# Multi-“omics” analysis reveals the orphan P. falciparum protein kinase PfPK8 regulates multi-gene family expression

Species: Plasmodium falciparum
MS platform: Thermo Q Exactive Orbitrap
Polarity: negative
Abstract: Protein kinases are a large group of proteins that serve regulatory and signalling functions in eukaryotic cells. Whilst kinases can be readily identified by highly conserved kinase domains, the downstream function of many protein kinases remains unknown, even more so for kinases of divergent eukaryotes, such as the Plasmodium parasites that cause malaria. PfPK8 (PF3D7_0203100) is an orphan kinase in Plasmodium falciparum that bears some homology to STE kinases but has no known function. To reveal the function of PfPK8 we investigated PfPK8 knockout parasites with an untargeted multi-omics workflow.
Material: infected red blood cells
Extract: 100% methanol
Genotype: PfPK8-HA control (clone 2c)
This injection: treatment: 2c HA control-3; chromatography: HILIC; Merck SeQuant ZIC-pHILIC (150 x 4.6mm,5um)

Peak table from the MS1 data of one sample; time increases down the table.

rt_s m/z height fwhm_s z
220 85.724 1.6e5 9 -
220 367.228 1.4e5 10 -
220 473.283 1.4e5 8 -
220 463.264 1.2e5 8 -
220 88.505 1.1e5 14 -
220 85.390 5.5e4 9 -
221 112.977 2.9e5 10 -
221 87.170 1.6e5 6 -
221 792.489 1.5e5 11 -
221 801.554 1.4e5 11 -
221 154.087 1.4e5 10 -
221 92.951 8.4e4 6 -
222 465.304 5.0e5 13 1
222 460.297 4.4e5 13 -
222 471.289 1.6e5 5 -
222 725.997 8.2e4 5 -
222 95.729 7.6e4 9 -
222 473.250 6.9e4 11 -
223 695.466 2.6e5 12 -
223 402.745 2.0e5 5 -
223 766.476 1.9e5 9 -
223 88.393 1.7e5 4 -
223 738.501 1.6e5 10 -
223 856.509 1.6e5 14 -
223 415.752 1.6e5 8 -
223 698.483 1.0e5 10 -
223 715.459 6.0e4 9 -
224 881.519 2.6e5 9 -
224 672.470 2.6e5 9 -
224 732.488 2.5e5 10 -
224 474.257 2.3e5 8 -
224 92.951 2.3e5 6 -
224 669.450 1.8e5 5 -
224 830.498 9.8e4 5 -
224 87.282 9.2e4 8 -
224 742.475 8.7e4 8 -
224 86.946 7.8e4 9 -
224 89.835 7.0e4 8 -
224 95.505 5.7e4 6 -
225 800.550 5.1e5 14 -
225 90.061 4.7e5 14 -
225 909.550 4.4e5 14 1
225 674.485 3.9e5 11 -
225 983.732 3.6e5 12 -
225 1007.731 3.3e5 8 -
225 90.172 2.5e5 10 -
225 95.954 2.1e5 7 -
225 266.151 2.0e5 12 -
225 89.837 2.0e5 8 -
225 90.058 1.3e5 19 -
225 92.837 8.8e4 12 -
225 87.504 7.7e4 8 -
225 92.726 6.5e4 11 -
226 391.247 3.1e5 9 -
226 985.747 4.9e5 13 1
226 426.967 4.4e5 8 -
226 699.497 4.3e5 15 1
226 780.482 4.3e5 10 -
226 1009.748 3.8e5 13 1
226 406.269 3.4e5 6 -
226 87.618 3.2e5 12 -
226 85.726 3.1e5 5 -
226 322.214 2.8e5 11 -
226 92.839 2.4e5 11 -
226 86.174 2.4e5 19 -
226 981.717 2.1e5 7 -
226 725.498 1.7e5 15 -
226 95.506 1.0e5 7 -
226 1033.746 9.3e4 6 -
226 507.051 8.9e4 11 -
226 96.065 8.1e4 10 -
227 831.503 4.5e5 13 -
227 671.466 4.3e5 15 -
227 431.033 4.3e5 23 -
227 87.394 4.3e5 16 -
227 839.561 4.1e5 12 -
227 91.022 3.9e5 7 -
227 781.495 3.2e5 17 -
227 378.745 3.0e5 7 2
227 984.736 2.8e5 12 -
227 87.170 2.4e5 9 -
227 1037.777 2.4e5 12 -
227 166.054 2.1e5 8 -
227 309.174 2.0e5 5 -
227 183.012 2.0e5 8 -
227 847.535 2.0e5 7 -
227 462.256 1.9e5 9 -
227 645.450 1.9e5 16 -
227 387.185 1.7e5 4 -
227 89.042 9.6e4 7 -
227 93.063 9.0e4 9 -
227 89.948 8.0e4 6 -
228 390.745 5.2e5 10 -
228 697.482 3.3e5 14 -
228 87.506 2.0e5 11 -
228 339.327 1.0e5 7 -
229 858.522 4.7e5 11 -
229 724.495 2.4e5 8 -
229 95.730 2.1e5 10 -
229 386.761 2.1e5 6 -
229 1039.793 2.0e5 11 -
229 87.730 1.7e5 8 -
229 92.951 1.7e5 7 -
229 257.151 8.0e4 7 -
230 313.164 3.8e5 12 -
230 849.549 3.8e5 13 1
230 166.040 3.7e5 5 -
230 87.618 3.0e5 9 -
230 701.510 2.9e5 10 1
230 95.954 2.6e5 5 -
230 283.206 2.4e5 5 -
231 297.280 4.7e5 17 -
231 307.264 3.7e5 14 -
231 763.515 3.1e5 6 -
231 814.552 3.0e5 13 -
231 447.086 3.0e5 7 -
231 355.249 2.1e5 10 -
231 250.145 1.8e5 12 -
231 89.837 9.6e4 4 -
232 295.264 4.1e5 15 -
232 309.280 3.9e5 11 -
232 327.233 2.9e5 13 -
232 299.149 1.9e5 8 -
232 295.137 1.2e5 6 -
232 223.017 1.1e5 11 -
232 223.040 1.1e5 14 -
232 281.197 1.1e5 9 -
232 87.392 1.0e5 12 -
232 465.094 7.4e4 23 -
233 281.223 3.7e5 7 -
233 432.034 1.8e5 17 -
233 95.730 1.7e5 5 -
234 278.221 3.7e5 12 -
234 507.273 2.2e5 6 -
235 330.252 4.2e5 14 -
235 300.045 3.1e5 30 -
235 251.096 1.1e5 7 -
235 256.222 8.9e4 10 -
235 279.217 8.8e4 5 -
236 313.238 3.2e5 10 -
236 357.014 2.7e5 16 -
236 112.978 2.5e5 11 -
236 353.270 1.5e5 8 -
237 327.254 5.0e5 15 1
237 762.508 4.5e5 20 -
237 299.222 3.9e5 11 -
237 374.064 3.1e5 17 -
237 497.289 2.5e5 8 -
237 506.052 2.0e5 4 -
237 325.275 1.9e5 12 -
237 105.038 1.7e5 18 -
237 257.151 1.7e5 5 -
237 636.492 9.6e4 6 -
238 327.217 3.1e5 9 -
238 325.238 2.4e5 10 -
238 662.509 2.1e5 5 -
238 894.587 1.9e5 12 -
238 99.045 8.2e4 12 -
239 341.233 3.3e5 9 -
239 255.277 3.2e5 10 -
239 447.063 2.6e5 7 -
239 374.044 1.8e5 14 -
239 369.302 1.7e5 5 -
239 279.249 9.8e4 10 -
239 168.989 7.8e4 7 -
239 91.288 6.9e4 4 -
239 505.052 2.5e5 14 -
239 239.129 1.8e5 7 -
239 225.008 8.4e4 10 -
239 316.076 6.8e4 20 -
240 840.539 4.8e5 25 1
240 277.181 4.5e5 12 -
240 664.524 4.3e5 25 -
240 91.022 3.7e5 12 -
240 866.559 3.2e5 17 -
240 635.489 2.9e5 23 1
240 299.259 2.6e5 14 -
240 311.222 2.6e5 11 -
240 254.221 2.4e5 9 -
240 355.285 2.1e5 10 -
240 722.513 1.8e5 16 -
240 448.064 1.7e5 13 -
240 268.236 1.6e5 8 -
240 329.232 7.4e4 9 -
240 90.952 7.3e4 8 -
240 375.063 6.8e4 10 -
240 383.280 6.2e4 17 -
241 313.202 3.8e5 10 -
241 285.222 3.1e5 16 -
241 802.561 2.6e5 8 -
241 491.090 1.8e5 13 -
241 237.080 1.5e5 17 -
241 277.144 1.4e5 7 -
241 221.155 9.6e4 22 -
242 661.505 5.2e5 26 -
242 843.558 5.0e5 27 -
242 315.076 4.4e5 30 -
242 391.075 2.7e5 17 -
242 687.521 2.6e5 17 -
242 417.071 2.4e5 18 -
242 167.020 2.1e5 16 -
242 89.043 2.0e5 8 -
242 647.618 1.6e5 9 -
242 311.258 1.5e5 11 -
242 609.473 1.3e5 7 -
242 225.185 1.1e5 7 -
242 225.150 1.1e5 17 -
242 215.165 5.6e4 13 -
243 213.186 4.8e5 11 -
243 659.489 2.5e5 23 -
243 536.505 2.5e5 34 -
243 91.288 1.6e5 6 -
243 653.538 7.4e4 7 -
243 165.058 6.8e4 7 -
244 255.268 4.8e5 4 -
244 390.077 4.1e5 27 -
244 115.040 1.6e5 5 -
244 297.012 1.6e5 5 -
244 872.600 1.6e5 9 -
244 311.099 1.3e5 23 -
244 418.073 1.2e5 7 -
244 623.490 1.2e5 8 -
244 214.145 1.0e5 6 -
245 666.540 4.6e5 30 -
245 91.022 4.1e5 8 -
245 373.043 4.0e5 28 -
245 167.038 3.7e5 34 -
245 497.335 3.2e5 18 -
245 646.614 3.0e5 41 -
245 297.207 2.5e5 9 -
245 343.053 2.3e5 7 -
245 258.179 1.7e5 7 -
245 611.489 1.7e5 13 -
245 170.131 1.7e5 9 -
245 294.179 1.7e5 10 -
245 867.560 1.6e5 11 -
245 832.575 1.6e5 22 -
245 1012.771 1.2e5 3 -
245 315.218 1.2e5 4 -
245 201.077 5.4e4 6 -
246 804.581 5.1e5 33 -
246 767.541 4.6e5 48 1
246 241.181 4.6e5 10 1
246 667.550 4.5e5 25 1
246 870.585 4.1e5 32 -
246 283.192 2.9e5 8 -
246 341.269 2.5e5 12 -
246 685.505 1.7e5 17 -
246 267.160 1.4e5 11 -
246 244.137 1.3e5 6 -
246 255.072 6.9e4 9 -
246 444.251 6.8e4 4 -
246 301.042 5.6e4 6 -
247 149.009 4.4e5 37 -
247 283.297 4.1e5 7 -
247 112.994 2.0e5 11 -
247 281.282 1.9e5 5 -
247 896.602 1.8e5 13 -
247 211.134 1.7e5 8 -
247 90.953 1.5e5 14 -
247 758.572 1.4e5 10 -
247 327.181 1.4e5 7 -
247 297.083 1.4e5 5 -
247 660.494 1.2e5 8 -
247 703.514 1.2e5 5 -
247 698.481 6.8e4 15 -
248 166.040 3.6e5 25 -
248 688.490 2.8e5 48 -
248 269.176 2.7e5 11 -
248 271.228 2.6e5 13 -
248 728.524 1.5e5 24 -
248 223.051 9.6e4 8 -
248 671.466 9.4e4 17 -
248 221.049 9.2e4 15 -
248 566.551 6.6e4 39 -
248 94.067 6.2e4 21 -
248 242.038 5.4e4 10 -
249 871.589 1.6e5 18 -
249 259.155 1.1e5 9 -
249 229.155 7.2e4 16 -
249 498.337 5.6e4 14 -
250 805.582 2.6e5 36 -
250 89.024 1.6e5 10 -
250 781.544 1.4e5 6 -
251 255.255 3.6e5 5 -
251 376.279 3.5e5 25 -
251 443.248 2.4e5 28 -
251 726.510 1.2e5 16 -
251 313.166 1.2e5 11 -
251 301.202 7.8e4 12 -
251 297.011 7.3e4 5 -
251 223.005 7.1e4 8 -
251 259.191 5.1e4 9 -
251 283.290 3.2e5 5 -
251 413.197 1.9e5 26 -
251 163.123 1.9e5 9 -
251 257.212 1.6e5 7 -
251 746.563 1.6e5 36 -
251 197.118 1.1e5 8 -
252 271.155 4.9e5 11 1
252 213.161 2.5e5 53 -
252 730.539 2.4e5 46 1
252 808.573 2.2e5 38 -
252 185.112 1.1e5 9 -
252 285.065 9.9e4 13 -
252 201.149 8.7e4 11 -
252 655.514 6.0e4 6 -
252 821.656 5.1e4 12 -
252 88.286 5.0e4 7 -
253 91.177 3.8e5 88 -
253 91.022 3.1e5 16 -
253 780.539 2.2e5 35 -
253 702.508 2.2e5 36 -
253 91.288 2.0e5 40 -
253 651.521 1.3e5 8 -
253 91.174 1.0e5 65 -
253 273.134 1.0e5 14 -
253 282.279 9.9e4 50 -
253 183.139 9.0e4 12 -
253 94.291 6.9e4 17 -
253 369.267 5.1e4 5 -
254 85.029 1.5e5 27 -
254 245.176 1.1e5 5 -
255 255.205 3.7e5 8 -
255 283.231 3.2e5 16 -
255 255.268 3.0e5 14 -
255 255.160 2.7e5 12 -
255 283.305 2.0e5 19 -
255 226.164 1.8e5 36 -
255 243.196 1.4e5 5 -
255 537.508 1.0e5 5 -
255 809.577 8.3e4 9 -
255 297.169 7.3e4 7 -
255 165.058 6.4e4 16 -
256 233.155 3.0e5 44 -
256 299.150 1.2e5 8 -
256 719.535 9.1e4 18 -
257 524.299 4.4e5 14 1
257 834.591 4.3e5 81 1
257 522.284 4.0e5 13 1
257 807.558 3.0e5 48 -
257 619.288 2.3e5 10 1
257 357.301 2.2e5 26 -
257 253.144 2.1e5 10 -
257 89.024 1.7e5 6 -
257 187.134 1.4e5 13 -
257 152.018 1.2e5 5 -
257 89.042 9.3e4 5 -
257 245.139 9.1e4 12 -
257 544.268 7.8e4 10 -
257 88.286 6.6e4 12 -
257 883.533 5.4e4 17 -
258 257.139 4.9e5 12 -
258 313.238 4.3e5 10 1
258 221.082 3.7e5 35 -
258 279.124 2.1e5 19 -
258 520.268 1.1e5 9 -
258 689.493 1.1e5 16 1
258 617.273 1.1e5 10 -
258 231.160 8.8e4 9 -
258 119.050 8.5e4 5 -
258 281.286 5.2e4 7 -
259 778.566 1.7e5 6 -
259 701.508 1.4e5 6 -
259 751.547 1.2e5 5 -
259 287.186 1.1e5 6 -
259 296.296 1.1e5 7 -
259 838.557 1.0e5 5 -
259 183.103 1.0e5 6 -
260 796.565 1.8e5 40 -
260 90.953 1.1e5 11 -
261 156.116 2.6e5 10 -
261 241.144 2.4e5 13 -
261 355.248 9.4e4 15 -
261 598.308 3.0e5 14 -
261 301.166 2.1e5 24 -
261 255.254 1.7e5 7 -
261 595.288 1.7e5 12 -
261 179.056 1.5e5 15 -
261 219.175 1.4e5 6 -
261 239.091 9.4e4 14 -
261 258.143 8.2e4 10 -
262 145.051 9.9e4 8 -
262 173.082 8.6e4 10 -
262 395.244 8.4e4 16 -
263 229.181 1.7e5 6 -
263 96.970 1.7e5 29 -
263 225.113 9.6e4 6 -
263 803.564 8.8e4 6 -
264 273.170 9.6e4 8 -
264 155.108 8.1e4 28 -
265 763.564 4.4e5 31 -
265 280.265 3.7e5 40 -
265 571.289 3.4e5 11 1
265 117.056 1.9e5 101 -
265 392.761 1.6e5 17 -
265 283.237 1.5e5 5 -
265 896.602 1.0e5 19 -
265 254.249 9.7e4 23 -
265 231.124 8.4e4 9 -
